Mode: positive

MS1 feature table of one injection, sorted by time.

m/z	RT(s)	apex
415.221	734	3.7e1
223.985	735	1.4e1
458.355	735	1.2e1
100.011	735	1.2e1
158.961	736	5.3e1
184.987	736	4.5e1
277.212	736	4.4e1
393.306	736	1.4e1
415.229	737	5.3e1
158.000	737	1.7e1
433.233	737	5.4e1
410.351	737	1.2e1
337.275	738	1.2e1
459.322	738	1.2e1
372.339	739	1.2e1
138.975	740	1.3e1
140.997	741	2.7e1
679.408	741	1.6e1
335.261	741	5.8e1
112.517	742	2.0e1
158.001	743	1.8e1
512.417	743	1.3e1
184.983	744	3.4e1
117.959	744	1.4e1
184.988	745	4.0e1
100.013	745	1.4e1
110.018	746	3.8e1
101.071	746	1.7e1
433.239	747	3.6e1
128.956	747	1.6e1
679.407	747	1.5e1
112.515	748	1.8e1
158.962	749	4.3e1
165.987	749	1.9e1
600.457	749	1.3e1
128.949	750	1.6e1
130.970	751	1.2e1
158.006	752	1.9e1
412.211	753	2.1e1
145.955	753	1.8e1
182.965	754	2.9e1
223.986	754	1.6e1
113.964	754	3.3e1
139.989	755	6.1e1
143.962	755	3.5e1
130.967	755	1.4e1
429.308	755	1.1e1
115.966	756	3.5e1
335.263	756	2.5e1
513.413	756	1.7e1
149.021	757	4.2e1
301.135	757	1.6e1
117.960	759	1.3e1
158.003	759	1.5e1
130.968	759	1.5e1
113.964	760	3.3e1
241.886	760	2.4e1
243.885	760	2.5e1
473.339	761	4.3e1
438.388	761	1.1e1
110.020	761	3.1e1
145.954	762	1.7e1
130.964	762	1.4e1
140.995	763	3.1e1
546.316	763	6.7e1
469.391	763	1.4e1
496.410	764	1.4e1
468.378	764	4.5e1
158.965	764	4.3e1
424.362	765	2.8e1
407.333	765	2.4e1
101.073	765	1.8e1
588.355	766	5.8e1
141.962	766	3.8e1
517.369	766	1.7e1
100.012	766	1.4e1
622.370	766	4.4e1
223.989	766	1.6e1
429.312	767	4.6e1
115.967	767	3.3e1
429.319	769	6.5e1
184.984	769	3.8e1
335.256	769	3.5e1
128.951	770	1.6e1
468.390	771	2.9e1
137.963	771	1.2e1
433.241	771	1.2e1
409.368	771	1.2e1
113.965	771	3.2e1
430.317	771	1.6e1
336.257	771	1.3e1
110.019	772	3.1e1
243.885	773	2.2e1
241.882	773	1.7e1
154.972	773	1.6e1
385.291	774	3.5e1
145.957	774	1.8e1
158.006	774	1.6e1
385.298	775	3.9e1
363.310	775	3.7e1
339.279	775	1.4e1
491.273	776	6.1e1
565.205	776	3.9e1
407.338	776	1.6e1
409.358	776	1.1e1
531.266	777	4.4e1
184.987	777	4.6e1
112.518	777	2.7e1
125.968	778	1.2e1
158.961	779	3.7e1
334.311	779	3.4e1
503.266	779	2.4e1
142.997	779	1.3e1
812.446	780	2.5e1
510.350	780	5.8e1
424.361	780	1.3e1
101.011	780	1.3e1
874.520	781	4.3e1
742.469	781	3.1e1
165.987	781	1.6e1
341.261	781	1.6e1
335.263	781	4.1e1
926.436	781	2.1e1
464.723	781	1.5e1
623.380	781	1.4e1
895.495	782	6.9e1
890.537	782	5.8e1
466.221	782	5.2e1
622.368	782	4.5e1
896.480	782	3.4e1
466.715	782	2.9e1
128.951	782	1.3e1
659.365	782	6.8e1
285.220	782	5.8e1
588.363	782	5.3e1
286.218	782	1.7e1
464.218	783	2.0e1
830.455	783	1.3e1
678.476	783	1.7e1
713.472	783	1.5e1
100.010	784	1.9e1
364.332	784	2.0e1
223.990	784	1.8e1
284.915	784	1.4e1
473.329	785	1.6e1
125.966	785	1.4e1
366.368	785	2.2e1
117.960	786	2.2e1
143.962	786	3.9e1
465.211	787	5.8e1
184.987	787	4.9e1
890.549	787	4.1e1
742.475	787	3.6e1
158.965	787	3.4e1
182.972	787	3.4e1
385.282	787	1.4e1
895.493	788	5.3e1
595.294	788	3.6e1
747.419	788	2.7e1
497.304	788	1.7e1
101.073	788	1.7e1
927.419	788	1.1e1
549.416	788	6.9e1
140.996	788	3.1e1
896.481	788	2.7e1
742.462	788	2.7e1
813.459	788	1.2e1
241.889	789	1.8e1
100.012	789	1.4e1
526.445	789	1.6e1
563.383	789	1.5e1
279.197	790	2.5e1
223.998	790	2.1e1
100.009	791	1.3e1
364.337	791	1.2e1
145.957	792	2.3e1
269.968	792	1.5e1
313.901	792	1.2e1
115.966	793	2.9e1
490.165	793	1.3e1
530.156	793	1.3e1
263.237	794	7.3e1
112.517	794	2.9e1
385.300	794	1.5e1
366.364	794	1.5e1
418.239	795	4.2e1
156.984	795	1.2e1
493.166	795	4.3e1
110.016	795	2.9e1
457.229	796	6.1e1
436.253	796	2.9e1
526.419	796	2.2e1
264.239	796	1.5e1
101.071	796	1.8e1
923.396	796	1.1e1
145.953	797	1.8e1
243.892	797	3.0e1
531.380	798	2.9e1
186.978	798	2.6e1
243.882	799	2.7e1
